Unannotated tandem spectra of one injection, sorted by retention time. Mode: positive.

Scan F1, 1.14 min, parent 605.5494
136.0517   48
153.1928   17
180.1618   25
226.1311   34
248.2535   29
265.1865   81
266.0099   33
267.2544   100
321.3183   70
323.3468   25
333.1720   31
337.3902   19
445.0693   45
446.9840   19
457.1265   31
466.4520   16
473.2125   20
501.2121   16
503.7022   16
507.6542   60
519.2075   16
522.9631   35
526.0120   25
532.4707   42
543.6062   27
544.8502   44
557.3298   43
561.2686   48
562.3712   23
568.0742   17
569.2923   22
579.0414   30
586.0798   22
587.4711   73
588.5537   32
596.8201   42

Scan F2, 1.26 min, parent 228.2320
74.0429   15
94.9802   30
128.0128   32
136.1070   13
146.0908   13
151.0906   6
164.1833   20
164.9340   16
168.0461   7
170.2218   11
178.1407   8
185.0663   15
186.0317   16
186.9504   9
192.2094   22
193.1985   22
210.0980   100
211.1761   67

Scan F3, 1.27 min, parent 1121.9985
472.9708   11
541.2162   20
744.5041   9
796.2413   29
898.6882   21
923.6003   42
960.7224   71
990.5333   10
1028.2070   23
1058.8082   14
1078.9363   100
1103.7642   34
1104.6329   44

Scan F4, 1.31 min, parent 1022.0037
724.3881   48
867.2576   52
937.1285   47
962.7656   62
986.4663   44
991.0603   100
1005.0865   30

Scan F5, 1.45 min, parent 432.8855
99.0379   9
121.0372   10
126.9010   8
149.1409   8
152.9941   3
164.8714   5
208.9489   24
210.9966   10
267.2100   5
270.3312   5
275.2270   8
289.2221   11
299.3712   18
304.9095   11
317.9597   4
318.9414   16
320.9190   100
321.9508   8
322.9449   80
323.8413   6
328.8957   6
344.9925   8
347.9643   4
351.3098   13
363.0127   7
372.0866   3
373.0266   11
389.1892   7
390.8709   4
397.4248   15
405.0568   11
405.8417   6
407.8015   7
414.1470   39
415.2859   98
416.2702   26

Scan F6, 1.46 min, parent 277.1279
109.1499   5
137.0608   9
165.0304   15
181.8368   5
191.1831   5
202.1053   7
203.1818   44
205.0164   8
219.2716   6
231.2219   12
233.1711   8
234.1115   15
235.2901   5
236.9000   6
259.3187   100

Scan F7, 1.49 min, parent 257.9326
93.0587   24
96.9049   24
113.9940   31
156.9168   24
184.9523   31
257.9329   100

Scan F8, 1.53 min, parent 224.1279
58.0730   6
107.9933   4
145.0239   9
149.0662   4
165.0917   12
177.1432   7
180.9559   20
182.8933   17
188.1507   16
189.0323   14
205.9652   100
207.1683   7
208.1497   3
215.1950   15

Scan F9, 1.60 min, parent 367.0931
80.9967   3
121.0679   2
125.1199   5
153.1073   3
161.0906   3
167.1869   2
170.0977   5
171.1167   5
175.0396   6
180.9193   4
193.1368   6
213.1395   9
215.0441   4
233.2137   6
241.0781   8
251.2586   3
257.2330   4
262.8644   4
279.2612   10
282.8789   2
284.8487   4
293.0173   6
296.2870   2
307.1503   11
308.0658   2
309.0755   100
313.1931   5
323.2511   8
326.0300   6
331.3518   16
332.3545   5
339.1084   3
340.1329   24
348.3640   7
349.3524   26
350.0260   8

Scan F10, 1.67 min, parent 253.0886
59.0009   4
81.0378   4
95.0983   2
97.1131   5
110.9761   6
117.1057   2
121.1037   3
133.0678   3
137.1115   5
138.0893   2
139.1817   3
141.1326   11
151.1671   3
167.1807   4
169.0308   1
174.2110   2
177.1566   9
191.1151   1
193.2252   11
195.1057   18
196.2426   2
197.1422   4
197.7730   2
207.1726   3
207.8410   2
209.2602   7
211.2197   9
212.0323   3
223.1448   2
225.2336   4
235.2634   100
236.2094   5

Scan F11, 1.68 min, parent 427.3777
96.9322   3
101.0935   2
105.0009   1
111.0365   20
129.1363   20
140.9649   3
147.0622   5
185.1136   19
203.2119   6
241.1154   2
255.1983   2
257.1217   2
269.2058   100
282.9238   3
287.1997   18
297.2924   4
301.3740   2
306.0609   2
314.2921   2
315.3333   19
322.8613   2
328.9032   3
343.0274   5
345.0507   4
346.9575   2
353.3269   3
357.6699   1
364.9863   1
367.1526   3
368.7824   1
373.2751   1
382.8923   1
385.2240   3
408.8179   6
409.6691   5
410.6938   2

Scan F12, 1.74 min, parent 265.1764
81.1048   3
107.1153   2
107.8992   1
109.0099   4
122.9413   7
128.8318   3
131.1293   4
135.0218   2
137.1186   5
149.0522   3
150.9832   1
153.0655   1
163.1113   5
167.0910   5
169.0767   1
176.9003   3
178.9862   2
183.0020   2
189.1222   1
206.1502   100
207.1415   11
219.1855   4
221.1719   1
221.8834   5
223.2339   5
237.2063   8
247.0342   47
247.7178   3

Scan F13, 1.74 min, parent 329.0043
98.9321   3
105.0305   5
144.9311   4
171.1759   8
175.0166   18
177.2292   9
183.0297   5
189.1778   3
203.1027   2
233.2876   4
244.1696   2
247.1591   5
250.9968   68
252.9779   100
254.1511   8
255.1967   4
269.3242   15
285.2019   6
287.1657   7
305.9520   1
311.1588   22

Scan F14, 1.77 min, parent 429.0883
110.9437   5
139.1529   3
180.2146   4
208.9221   18
226.1621   3
269.2432   5
270.2621   17
271.1501   16
285.1339   4
285.9741   4
300.9104   5
316.3628   3
317.3485   5
319.0012   100
320.0649   13
328.0321   5
339.2827   8
340.2076   17
341.0813   95
344.0805   14
344.9081   9
353.4039   10
359.1737   15
367.0254   6
369.0555   8
371.0722   18
383.2423   14
384.9352   4
386.2468   7
387.3143   13
393.3340   5
402.0258   16
402.9650   6
410.8163   11
412.7339   6
420.8737   15

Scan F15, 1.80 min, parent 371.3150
111.0442   12
129.0104   32
147.0190   20
151.1765   6
164.9296   7
167.2041   4
177.0463   6
181.0896   4
222.2733   2
229.2130   3
239.0480   3
241.1527   20
245.1057   3
247.2448   5
250.9937   4
259.1183   100
260.1386   2
268.2490   14
271.1682   7
282.1950   12
286.0396   9
286.9528   6
288.9398   5
293.0954   6
295.0842   3
307.3808   3
311.0129   6
311.9129   3
317.1778   2
327.1711   3
329.2683   9
335.0623   3
345.8606   2
353.1211   23
355.1391   21
362.7324   5

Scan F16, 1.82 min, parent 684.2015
207.0356   1
221.7699   3
224.1867   4
267.2619   2
295.1270   1
312.3463   1
335.2344   5
341.1042   12
342.9554   1
355.1569   19
359.0885   4
381.3036   5
401.1769   3
429.1171   100
501.3044   3
524.2379   2
585.8257   6
597.5336   3
598.6340   1
599.3433   1
599.9801   3
608.4871   3
625.7559   3
640.9055   14
645.1057   5
649.7095   6
651.0338   5
664.9318   8
666.0605   10
666.8601   12
676.5279   11

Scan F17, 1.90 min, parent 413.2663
129.0415   10
139.0220   17
145.1624   8
149.8622   13
165.0877   12
209.9281   17
253.2868   10
255.1510   50
269.1945   57
273.2967   8
283.0112   10
287.0695   17
301.1674   100
302.2931   22
306.9223   8
315.7713   21
325.2592   14
329.0449   26
331.3554   31
333.4123   13
341.4018   16
343.3639   12
349.8335   9
353.1720   29
355.3319   8
367.2662   44
369.2796   13
369.9006   8
371.7288   39
376.0427   11
377.0382   11
386.8747   12
395.0759   84
396.1132   62
397.1830   8
403.1052   10

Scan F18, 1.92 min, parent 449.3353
134.0553   3
151.0500   17
164.9109   18
193.1573   17
225.9180   5
241.1684   13
269.1136   4
278.0151   8
290.2291   58
291.3232   8
307.9118   4
327.0878   19
351.2054   19
363.8907   23
365.1713   8
369.0904   8
381.9802   10
385.4475   15
386.3280   21
387.1623   14
389.0288   6
390.3022   9
393.1554   5
404.8090   21
405.7420   9
407.9681   16
411.2047   7
423.2453   12
428.0742   20
431.4708   100
432.3900   27
433.2754   22

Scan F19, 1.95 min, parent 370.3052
107.9238   3
112.0029   6
125.1009   12
170.0113   5
191.0845   6
195.0252   4
225.1685   4
280.1177   9
280.8456   16
284.9908   14
288.8863   3
295.0190   11
300.2566   8
304.2843   12
306.7115   22
311.2428   13
312.2517   19
327.1678   42
328.6741   25
334.2083   15
344.3114   9
352.0513   31
353.3860   100
362.1870   24

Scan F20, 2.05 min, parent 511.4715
99.0161   8
129.0819   23
150.1304   16
177.1509   19
219.0930   12
226.9834   9
239.1797   13
245.0599   6
265.1729   18
273.7895   18
293.2645   21
301.1246   13
311.3058   100
325.3436   32
329.3321   43
363.3141   10
397.2757   8
408.1880   7
426.2773   10
427.1139   25
429.0677   22
430.0757   8
447.9416   6
449.2043   18
451.2730   21
452.9817   34
453.9489   13
467.4318   8
481.0408   19
484.3997   12
485.8594   21
493.4004   43
494.1476   69
495.3003   22
503.1807   28
509.0185   18

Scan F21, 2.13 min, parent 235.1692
117.0876   5
128.9247   10
135.0658   12
137.0641   3
151.1417   12
162.0167   6
163.1775   5
164.1680   3
171.1731   7
175.0911   5
179.0887   11
180.0880   5
189.1356   7
191.8678   13
193.0657   12
194.0209   15
217.1289   100
218.0435   22

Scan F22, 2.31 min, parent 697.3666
233.1814   5
333.1530   15
339.9350   17
441.2358   12
469.2991   3
519.1664   4
523.2324   11
535.1517   11
557.0934   13
599.5436   18
600.3258   8
614.1464   7
619.3380   5
634.9390   7
636.7717   19
639.2744   10
652.8040   9
654.8007   5
660.1533   3
661.3401   15
662.0898   10
670.1989   13
672.0186   13
679.2748   36
680.2864   100
688.1313   9

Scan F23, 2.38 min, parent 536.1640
99.9713   5
103.0017   5
128.9525   6
144.0469   6
147.0656   9
149.0450   49
167.0550   7
221.0845   19
223.0661   13
229.8034   6
281.0513   100
299.0612   77
326.9662   13
341.0204   15
344.9748   20
359.0304   12
415.0360   41

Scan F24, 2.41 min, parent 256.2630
104.1046   8
111.1514   13
113.0672   8
116.0178   45
130.0603   10
150.1435   7
158.0972   10
168.0643   6
192.2271   13
196.0225   42
196.9547   46
198.1087   8
210.1820   18
214.0930   12
214.9210   44
215.8177   27
220.2687   15
228.2575   15
238.2188   100
239.2270   44

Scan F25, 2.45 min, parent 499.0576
131.9688   18
179.1254   5
184.0121   16
203.1456   22
215.0981   11
259.1566   10
268.1046   19
281.2857   7
300.8708   12
309.1860   10
313.2336   7
359.3541   10
366.0541   23
384.7074   10
394.2404   31
401.1157   21
407.0044   14
413.9411   7
417.1068   42
417.8698   4
428.8331   17
438.8863   25
440.8701   21
443.2637   29
452.3613   13
454.9121   22
456.7875   9
457.9137   9
463.1890   5
467.3543   7
472.2127   23
480.8215   88
481.5139   100
489.1002   13

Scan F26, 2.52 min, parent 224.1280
62.9974   3
100.0942   12
139.9377   6
140.9292   5
150.1984   5
165.1408   100
166.1480   4
175.1579   12
182.1053   8
195.1082   22
207.9981   25
210.1202   18

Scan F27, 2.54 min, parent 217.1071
110.9552   9
129.9576   9
131.0004   7
154.9997   75
157.1424   12
158.0823   12
159.1072   14
172.1075   4
173.0987   96
175.9062   49
189.1140   11
193.9580   4
199.0258   100

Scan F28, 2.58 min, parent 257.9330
99.0565   9
124.1595   7
127.1053   17
146.1607   12
154.0448   47
163.1546   5
177.9966   8
183.1936   70
196.2159   6
198.1885   22
216.8844   13
223.1176   28
234.2447   7
239.1903   14
240.1910   100
241.0544   53

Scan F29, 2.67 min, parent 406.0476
98.0592   1
138.0914   1
220.1080   4
292.2040   1
304.1654   22
320.0076   1
322.1759   17
331.0119   2
332.0114   4
357.0263   13
358.0269   30
370.0256   1
387.0375   2
388.0374   5
406.0482   100

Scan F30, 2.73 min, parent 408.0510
133.0889   1
160.0990   2
171.0944   1
271.7708   2
275.1882   1
292.1914   2
293.2383   2
304.1534   25
305.1741   100
306.2369   15
319.2015   1
322.2217   3
323.2905   3
324.2364   2
332.8483   2
334.8850   1
340.8586   1
345.2621   1
347.1114   2
348.2773   2
350.0434   1
351.1980   2
352.3837   2
359.1596   1
360.1144   5
363.4367   1
371.3152   1
372.3221   1
375.3170   2
376.3534   1
377.4132   1
382.0704   1
389.3208   11
391.3276   18
399.1465   89
399.9015   29

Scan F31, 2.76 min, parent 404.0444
172.1201   3
249.1828   3
263.2477   8
267.1374   3
270.1061   6
284.1560   6
311.2930   3
321.2043   4
325.2858   18
326.2837   12
327.2958   4
328.2049   4
329.1730   8
331.1634   5
332.2799   3
341.3414   5
344.3427   5
345.2818   7
347.1153   26
348.1464   6
351.2792   6
356.1159   8
357.2880   11
358.4373   6
359.3411   12
360.3292   6
368.1906   5
369.3010   15
376.3141   4
385.2552   24
386.3059   100
387.2412   63
388.0771   5
392.0635   5
392.7195   3
396.3025   9

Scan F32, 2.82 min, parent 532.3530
319.1094   4
375.1721   100
431.2342   90
487.2972   33
532.3555   6

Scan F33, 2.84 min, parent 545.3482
177.0988   3
192.1084   11
193.1302   3
307.2022   4
313.2504   4
314.2416   6
315.2305   3
327.1695   3
351.2506   4
367.4534   3
368.3069   3
385.2624   5
386.2704   6
395.2401   6
439.2626   9
440.4277   3
441.2563   4
451.7292   3
453.2258   3
482.5180   3
487.5258   9
488.1840   8
489.3628   9
500.5835   3
501.4291   4
509.2724   6
510.2541   4
519.0375   8
525.6541   3
526.4749   5
527.5030   100
528.4092   20
532.8863   3
533.6562   5
534.3248   7
536.6259   14

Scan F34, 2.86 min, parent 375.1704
263.0470   47
319.1095   100
375.1725   58

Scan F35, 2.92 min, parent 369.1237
90.0155   1
113.9476   2
115.0144   1
115.9516   3
159.9811   43
160.9616   33
161.9516   100
208.0125   19
209.0406   6
210.0211   5
232.0944   1
233.1209   1
234.0345   5
336.3420   6
337.1105   21
351.2661   4
352.2298   1

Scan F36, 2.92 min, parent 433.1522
159.0094   3
187.0445   2
189.2088   2
193.0800   1
215.0806   9
223.0182   8
224.0293   1
225.1048   1
226.9183   2
244.9458   8
271.2234   2
279.1159   22
321.0059   28
322.9726   1
335.2275   9
375.2041   5
376.2311   23
377.1386   100
378.0699   1
389.2118   1
397.4727   1
414.4095   5
415.2975   77
416.2653   56
424.1725   2
424.9640   1

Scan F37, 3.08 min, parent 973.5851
263.0114   11
319.1138   11
375.1809   65
431.2509   52
486.0036   1
487.3501   100
938.7329   1
955.7705   3
956.6527   8

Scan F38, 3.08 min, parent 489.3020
99.0801   4
102.0675   4
107.8898   2
133.0859   24
134.0898   5
135.0896   2
164.8577   2
177.1116   3
264.7932   2
319.1080   7
320.1119   20
321.1150   17
340.0637   2
341.7850   2
375.1695   13
376.1753   60
377.1780   100
433.2432   10

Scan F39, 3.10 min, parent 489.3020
375.3473   2
376.2456   12
377.2498   17
431.4711   4
432.3406   33
433.3008   100
471.4330   6
472.3943   3
480.7589   3

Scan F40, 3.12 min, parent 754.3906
177.0470   2
265.1605   2
268.0800   100
300.6732   2
339.3773   2
371.3610   4
392.3716   8
393.3602   4
394.3284   2
437.3895   3
453.4288   2
459.5112   2
481.5257   6
542.3928   2
569.5748   3
613.7234   6
655.5649   10
666.7924   2
675.5580   2
678.2225   2
687.5553   14
695.9265   3
698.3476   3
701.4996   4
706.7563   2
708.7690   3
709.6318   6
710.5826   5
718.9048   7
719.5420   19
736.4980   29
737.5184   93
741.3920   3
742.1883   3
743.1960   3
745.9849   3

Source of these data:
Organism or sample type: Homo sapiens
MS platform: LTQ Orbitrap Velos
Study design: Human Calu-3 2B4 lung cells were mock-treated or infected with MERS-CoV variants (icMERS, RFP-reporter, and deletion mutants delta16, delta35, delta4b) and sampled over a time course. Lipid extracts were analysed to study the host lipidome response to infection.
Sample: treatment: MERS-CoV expressing RFP infection; material: Calu-3 2B4 cells; method: lipidomics, positive mode; time: 18 hours
Dataset: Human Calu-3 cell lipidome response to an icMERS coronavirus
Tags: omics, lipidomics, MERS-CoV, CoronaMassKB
